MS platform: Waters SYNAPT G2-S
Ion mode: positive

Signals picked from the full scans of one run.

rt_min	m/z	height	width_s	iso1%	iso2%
3.80	258.091	2.1e3	5	-	-
3.80	272.119	2.1e3	6	-	-
3.80	226.075	2.1e3	5	-	-
3.80	186.107	2.0e3	6	23	-
3.80	291.120	1.3e3	5	-	-
3.80	228.128	8.2e2	5	-	-
3.80	191.143	7.6e2	12	-	-
3.80	147.081	7.3e2	6	-	-
3.80	426.178	5.3e2	7	-	-
3.80	335.146	4.5e2	16	-	-
3.81	507.112	3.8e3	6	-	-
3.81	209.117	3.3e3	5	-	-
3.81	357.088	2.1e3	6	-	-
3.81	411.162	1.8e3	5	-	-
3.81	331.082	1.7e3	3	-	-
3.81	458.171	7.9e2	5	-	-
3.81	163.112	6.1e2	10	-	-
3.81	407.167	4.7e2	6	-	-
3.85	238.145	5.6e2	7	-	-
3.85	396.169	5.5e2	4	-	-
3.85	218.978	4.3e2	13	-	-
3.85	419.164	4.2e2	6	-	-
3.87	291.156	4.1e3	5	-	-
3.87	251.164	3.7e3	5	19	-
3.87	233.154	2.1e3	5	-	-
3.87	149.096	6.9e2	14	-	-
3.87	275.090	4.8e2	6	-	-
3.87	187.149	4.5e2	7	-	-
3.88	249.146	4.4e3	4	-	-
3.88	167.070	3.6e3	4	15	-
3.88	121.065	3.4e3	4	-	-
3.88	249.073	2.8e3	4	-	-
3.88	477.104	1.8e3	4	-	-
3.88	265.145	1.5e3	5	-	-
3.88	311.081	1.2e3	4	-	-
3.88	215.143	1.0e3	4	-	-
3.88	339.138	6.8e2	4	-	-
3.88	191.107	6.8e2	13	-	-
3.88	275.183	6.4e2	4	-	-
3.88	205.158	4.1e2	4	-	-
3.90	203.110	4.9e3	5	-	-
3.90	125.096	3.6e3	5	-	-
3.90	247.133	2.6e3	4	-	-
3.90	265.142	1.8e3	8	22	-
3.90	335.107	1.5e3	4	-	-
3.90	293.136	1.3e3	5	-	-
3.90	143.107	1.1e3	4	-	-
3.90	219.138	1.0e3	5	-	-
3.90	201.128	6.6e2	4	-	-
3.90	443.131	5.3e2	5	-	-
3.90	265.105	4.5e2	8	-	-
3.90	229.124	4.3e2	6	-	-
3.92	263.128	1.9e3	4	-	-
3.92	220.139	9.7e2	5	-	-
3.92	266.138	7.8e2	5	-	-
3.93	516.247	1.3e3	7	27	-
3.93	582.216	1.2e3	4	28	-
3.93	217.122	9.6e2	8	-	-
3.93	139.075	7.5e2	5	-	-
3.93	281.174	4.0e2	8	-	-
3.95	365.027	5.5e2	14	-	-
3.95	357.213	4.1e2	6	-	-
3.97	376.269	1.3e3	4	-	-
3.97	370.221	1.1e3	5	-	-
3.99	395.163	1.3e3	4	-	-
3.99	416.264	8.7e2	5	-	-
3.99	137.060	6.8e2	15	-	-
3.99	277.141	4.8e2	9	-	-
3.99	119.086	4.4e2	12	-	-
4.00	323.058	4.4e3	13	17	5
4.00	249.147	1.3e3	4	-	-
4.00	344.244	5.5e2	3	-	-
4.00	213.021	4.2e2	6	-	-
4.02	393.021	1.4e3	18	19	-
4.02	421.037	7.1e2	7	-	-
4.02	371.169	7.1e2	5	-	-
4.02	407.049	6.4e2	20	-	-
4.02	211.169	6.3e2	4	-	-
4.02	149.014	5.1e2	69	-	-
4.04	361.005	2.3e3	21	-	-
4.04	164.107	1.5e3	5	-	-
4.04	272.060	1.2e3	5	-	-
4.04	328.122	5.2e2	7	-	-
4.04	265.084	5.1e2	24	-	-
4.04	376.977	4.9e2	15	-	-
4.07	166.086	2.0e3	5	-	-
4.07	339.053	1.6e3	12	-	-
4.07	428.137	1.1e3	4	-	-
4.07	313.065	9.7e2	22	16	-
4.07	107.049	7.4e2	17	-	-
4.07	325.145	6.8e2	5	-	-
4.07	280.096	6.6e2	9	-	-
4.07	226.107	6.0e2	5	-	-
4.07	118.065	5.2e2	8	-	-
4.07	329.061	3.8e2	11	-	-
4.08	264.120	5.7e3	5	-	-
4.08	381.149	4.3e3	5	-	-
4.08	135.117	4.0e3	5	-	-
4.08	399.159	3.5e3	5	-	-
4.08	392.228	3.3e3	5	-	-
4.08	381.209	2.7e3	5	-	-
4.08	413.155	2.5e3	5	-	-
4.08	265.143	2.2e3	6	-	-
4.08	459.191	2.0e3	5	-	-
4.08	223.169	1.9e3	3	-	-
4.08	177.128	1.9e3	5	-	-
4.08	224.128	1.8e3	5	-	-
4.08	325.175	1.7e3	5	-	-
4.08	149.097	1.5e3	7	-	-
4.08	133.101	1.0e3	6	-	-
4.08	149.132	1.0e3	5	-	-
4.08	121.101	9.2e2	7	-	-
4.08	107.086	9.1e2	5	-	-
4.08	241.179	9.0e2	4	-	-
4.08	295.188	8.6e2	8	-	-
4.08	248.089	7.7e2	5	-	-
4.08	242.139	6.9e2	5	-	-
4.08	429.120	6.9e2	5	-	-
4.08	309.168	6.7e2	7	-	-
4.08	207.077	6.6e2	4	-	-
4.08	159.117	5.8e2	6	-	-
4.08	131.085	5.7e2	5	-	-
4.08	419.165	5.4e2	6	-	-
4.08	125.060	5.2e2	3	-	-
4.08	247.132	5.1e2	5	-	-
4.08	180.086	4.7e2	5	-	-
4.08	249.148	4.6e2	35	-	-
4.08	249.111	4.6e2	12	-	-
4.10	449.177	1.6e3	5	-	-
4.10	444.222	1.5e3	6	-	-
4.10	253.065	7.8e2	4	-	-
4.10	137.096	6.7e2	5	-	-
4.10	239.058	6.4e2	5	-	-
4.10	295.154	5.2e2	14	-	-
4.10	331.075	4.9e2	17	-	-
4.10	165.127	3.8e2	12	-	-
4.12	123.044	1.9e3	18	10	-
4.12	165.055	1.7e3	4	-	-
4.12	207.065	1.4e3	7	-	-
4.12	349.125	1.2e3	5	-	-
4.12	178.087	1.0e3	4	-	-
4.12	165.091	9.7e2	4	-	-
4.12	151.076	9.5e2	4	-	-
4.12	258.170	8.9e2	5	-	-
4.12	132.081	7.8e2	5	-	-
4.12	133.065	7.7e2	18	-	-
4.12	285.102	7.0e2	4	-	-
4.12	267.120	6.1e2	10	-	-
4.12	426.176	5.7e2	5	-	-
4.12	271.076	5.5e2	8	-	-
4.12	297.169	5.0e2	9	-	-
4.12	223.094	4.8e2	7	-	-
4.13	347.114	1.4e3	5	-	-
4.13	367.022	8.0e2	15	-	-
4.13	272.064	7.1e2	19	-	-
4.13	331.078	6.8e2	8	-	-
4.13	252.161	6.2e2	6	-	-
4.13	362.008	4.1e2	18	-	-
4.15	309.087	1.1e3	4	-	-
4.15	485.119	9.9e2	4	-	-
4.15	459.091	9.4e2	4	-	-
4.15	283.060	4.5e2	4	-	-
4.17	243.102	2.9e3	12	19	-
4.17	261.112	1.3e3	5	-	-
4.17	281.172	5.5e2	5	-	-
4.17	267.158	4.0e2	9	-	-
4.17	368.206	3.8e2	4	-	-
4.19	325.151	3.4e3	5	19	-
4.19	231.076	3.1e3	4	11	29
4.19	229.123	2.2e3	6	-	-
4.19	308.147	1.8e3	4	-	-
4.19	177.164	1.0e3	4	-	-
4.19	185.071	8.5e2	5	-	-
4.19	421.040	5.6e2	9	-	-
4.19	217.105	5.2e2	8	-	-
4.19	799.169	5.1e2	19	-	-
4.19	195.100	4.2e2	11	-	-
4.19	253.143	3.9e2	4	-	-
4.20	240.159	9.8e2	6	-	-
4.20	280.152	5.4e2	10	-	-
4.20	211.170	4.2e2	5	-	-
4.22	268.154	1.1e3	6	-	-
4.22	196.144	1.0e3	4	-	-
4.22	429.989	4.6e2	6	-	-
4.22	236.168	4.1e2	11	-	-
4.24	271.060	3.7e3	23	-	-
4.24	151.112	8.1e2	6	-	-
4.24	250.145	5.9e2	6	-	-
4.24	385.180	4.9e2	8	-	-
4.24	290.137	4.7e2	7	-	-
4.24	359.033	4.5e2	27	-	-
4.24	799.175	4.2e2	5	-	-
4.25	220.170	9.9e2	4	-	-
4.25	281.096	4.0e2	5	-	-
4.27	251.162	2.2e3	8	17	-
4.27	360.148	1.1e3	8	36	-
4.27	164.107	6.4e2	5	-	-
4.29	351.017	1.7e3	21	-	-
4.29	385.183	7.3e2	15	-	-
4.29	223.094	4.7e2	6	-	-
4.29	264.121	4.3e2	6	-	-
4.31	173.133	2.0e3	7	-	-
4.31	240.102	1.9e3	5	-	-
4.31	133.102	8.5e2	12	-	-
4.33	191.143	4.2e3	6	14	-
4.33	407.168	3.9e3	6	25	-
4.33	166.959	1.3e3	36	-	-
4.33	367.174	1.3e3	7	-	-
4.33	423.140	8.3e2	8	-	-
4.33	194.966	7.7e2	60	-	-
4.33	135.080	7.6e2	6	-	-
4.33	391.193	6.0e2	5	-	-
4.33	131.085	3.9e2	10	-	-
4.33	409.144	3.9e2	6	-	-
4.35	209.154	1.1e3	5	-	-
4.35	301.072	8.3e2	6	-	-
4.35	231.138	7.1e2	7	-	-
4.35	109.065	5.0e2	7	-	-
4.35	391.133	4.8e2	5	-	-
4.35	286.164	4.3e2	4	-	-
4.35	130.050	4.2e2	8	-	-
4.37	237.147	2.8e3	7	-	-
4.37	308.147	1.5e3	5	-	-
4.37	207.100	1.2e3	5	-	-
4.37	476.193	7.7e2	4	-	-
4.37	137.133	7.6e2	4	-	-
4.37	221.173	6.3e2	5	-	-
4.37	149.096	4.9e2	13	-	-
4.39	268.155	1.2e3	8	-	-
4.39	167.107	1.0e3	5	-	-
4.39	793.442	6.0e2	5	73	-
4.40	281.117	1.2e3	5	-	-
4.40	299.128	1.2e3	5	-	-
4.40	226.075	5.2e2	4	-	-
4.40	266.140	4.7e2	5	-	-
4.40	271.123	3.8e2	5	-	-
4.42	149.060	4.0e3	5	-	-
4.42	473.104	2.6e3	5	20	-
4.42	372.238	2.3e3	10	-	-
4.42	489.072	8.1e2	5	-	-
4.42	369.030	7.8e2	5	-	-
4.42	297.144	7.4e2	10	-	-
4.42	359.070	7.4e2	5	-	-
4.42	497.065	6.0e2	4	-	-
4.42	387.065	5.9e2	4	-	-
4.42	151.112	5.7e2	9	-	-
4.42	359.043	5.4e2	8	-	-
4.42	535.075	5.4e2	5	-	-
4.42	186.107	5.3e2	4	-	-
4.42	549.103	4.5e2	3	-	-
4.42	497.142	4.2e2	4	-	-
4.44	451.123	8.5e3	5	22	-
4.44	299.055	7.4e3	5	21	-
4.44	475.081	3.2e3	5	20	-
4.44	257.081	1.8e3	5	-	-
4.44	535.113	1.4e3	5	38	-
4.44	121.065	9.2e2	7	-	-
4.44	229.086	9.2e2	5	-	-
4.44	379.136	9.2e2	4	-	-
4.44	181.049	9.1e2	5	-	-
4.44	345.055	6.7e2	4	-	-
4.44	394.222	5.7e2	4	-	-
4.44	371.070	5.6e2	4	-	-
4.44	495.084	5.5e2	4	-	-
4.44	457.071	5.0e2	5	-	-
4.44	521.086	4.8e2	3	-	-
4.44	334.204	4.4e2	6	-	-
4.44	313.037	4.2e2	4	-	-
4.44	163.076	4.1e2	5	-	-
4.45	205.122	7.5e2	6	-	-
4.45	259.096	7.0e2	4	-	-
4.45	251.127	4.1e2	14	-	-
4.49	190.944	7.8e2	43	-	-
4.51	458.201	1.2e3	4	-	-
4.51	106.992	1.2e3	97	-	-
4.52	277.047	7.8e3	4	15	-
4.52	364.139	2.4e3	6	25	-
4.52	261.073	2.3e3	4	-	-
4.52	271.076	1.8e3	5	-	-
4.52	325.212	1.7e3	5	19	-
4.52	239.060	1.4e3	5	-	-
4.52	188.107	1.3e3	4	-	-
4.52	285.103	1.2e3	7	-	-
4.52	396.111	1.1e3	5	23	-
4.52	225.070	9.8e2	4	-	-
4.52	265.142	9.5e2	8	-	-
4.52	236.110	9.2e2	4	-	-
4.52	243.081	8.8e2	5	-	-
4.52	165.091	7.9e2	5	-	-
4.52	173.083	7.7e2	6	-	-
4.52	104.009	7.6e2	62	-	-
4.52	156.016	6.8e2	5	-	-
4.52	223.094	6.0e2	4	-	-
4.52	407.168	5.8e2	18	-	-
4.52	339.017	5.3e2	4	-	-
4.52	343.039	5.2e2	5	-	-
4.52	227.070	5.1e2	6	-	-
4.52	247.132	4.7e2	11	-	-
4.52	371.035	4.5e2	4	-	-
4.52	147.010	4.5e2	4	-	-
4.54	390.122	3.6e3	6	20	-
4.54	130.008	2.5e3	147	-	-
4.54	395.076	1.7e3	4	-	-
4.54	197.063	1.7e3	4	-	-
4.54	121.065	7.8e2	6	-	-
4.54	433.127	5.1e2	4	-	-
4.54	411.046	4.2e2	4	-	-
4.56	163.040	9.7e2	19	-	-
4.56	233.117	3.8e2	10	-	-
4.56	177.009	3.7e2	40	-	-
4.58	123.044	6.6e2	9	-	-
4.58	195.102	4.7e2	8	-	-
4.58	345.188	4.6e2	9	-	-
4.60	353.066	1.2e3	6	-	-
4.60	294.906	3.7e2	4	-	-
4.62	362.163	1.3e3	9	-	-
4.62	372.238	1.1e3	6	-	-
4.62	400.111	1.1e3	7	-	-
4.62	384.145	1.0e3	7	-	-
4.62	194.117	4.9e2	14	-	-
4.62	413.269	4.2e2	6	-	-
4.64	344.153	2.2e3	10	23	-
4.64	266.137	7.9e2	5	-	-
4.64	137.988	6.3e2	74	-	-
4.64	288.089	6.0e2	9	-	-
4.64	390.155	4.2e2	4	-	-
4.66	406.186	2.7e3	5	21	-
4.66	226.144	1.5e3	5	-	-
4.66	386.122	1.1e3	9	23	-
4.66	179.991	5.8e2	42	-	-
4.66	208.979	4.9e2	11	-	-
4.66	720.413	4.6e2	4	94	-
4.66	363.139	3.8e2	5	-	-
4.66	388.180	3.8e2	14	-	-
4.67	150.092	2.0e3	4	-	-
4.67	168.101	5.3e2	4	-	-
4.67	236.988	4.7e2	19	-	-
4.69	285.075	1.9e3	5	-	-
4.69	447.091	7.9e2	7	-	-
4.69	253.177	6.9e2	5	-	-
4.69	286.079	6.3e2	4	-	-
4.72	445.113	8.0e3	5	21	5
4.72	269.081	4.7e3	5	15	-
4.72	131.003	1.4e3	75	-	-
4.72	232.180	1.0e3	5	-	-
4.72	121.019	9.1e2	98	-	-
4.72	276.170	5.3e2	5	-	-
4.72	467.094	4.8e2	4	-	-
4.74	451.123	3.3e3	5	24	-
4.74	275.092	2.6e3	5	25	-
4.74	237.148	8.1e2	14	-	-
4.74	475.081	6.1e2	5	-	-
4.74	193.159	5.6e2	5	-	-
4.74	222.111	3.8e2	10	-	-
4.76	201.149	6.3e2	5	-	-
4.76	399.163	5.6e2	6	-	-
4.76	201.131	5.0e2	9	-	-
4.76	401.137	4.5e2	4	-	-
4.76	175.148	4.3e2	5	-	-
4.76	165.127	4.1e2	6	-	-
4.76	473.102	4.0e2	5	-	-
4.78	222.961	1.0e3	45	-	-
4.79	171.149	4.6e2	65	-	-
4.81	239.059	1.2e3	6	-	-
4.81	223.094	5.7e2	6	-	-
4.81	425.174	5.2e2	4	-	-
4.81	323.183	4.8e2	5	-	-
4.81	238.075	3.8e2	9	-	-
4.83	200.128	3.8e3	5	-	-
4.83	271.076	1.9e3	6	-	-
4.83	327.123	1.7e3	5	-	-
4.83	285.104	1.3e3	6	-	-
4.83	243.081	9.2e2	3	-	-
4.83	424.192	9.2e2	3	-	-
4.83	249.146	8.9e2	6	-	-
4.83	125.097	8.0e2	6	-	-
4.83	345.135	7.9e2	6	-	-
4.83	125.986	7.2e2	16	-	-
4.83	284.119	6.9e2	8	-	-
4.83	242.097	6.8e2	6	-	-
4.83	285.113	6.6e2	5	-	-
4.83	225.070	6.2e2	6	-	-
4.83	250.956	5.0e2	48	-	-
4.83	253.065	4.6e2	5	-	-
4.83	245.076	4.3e2	5	-	-
4.83	198.107	4.1e2	5	-	-
4.83	137.060	4.1e2	10	-	-
4.84	226.102	5.2e2	10	-	-
4.87	102.013	5.3e3	121	-	-
4.87	267.156	1.0e3	8	-	-
4.89	116.976	3.5e3	99	-	-
4.89	149.060	1.1e3	6	-	-
4.89	138.963	7.8e2	19	-	-
4.89	233.080	4.6e2	7	-	-
4.91	264.982	4.8e2	33	-	-
4.94	204.951	1.3e3	91	-	-
4.96	166.959	1.5e3	57	-	-
4.96	299.091	8.2e2	6	-	-
4.96	475.124	5.9e2	4	-	-
4.96	267.952	5.3e2	33	-	-
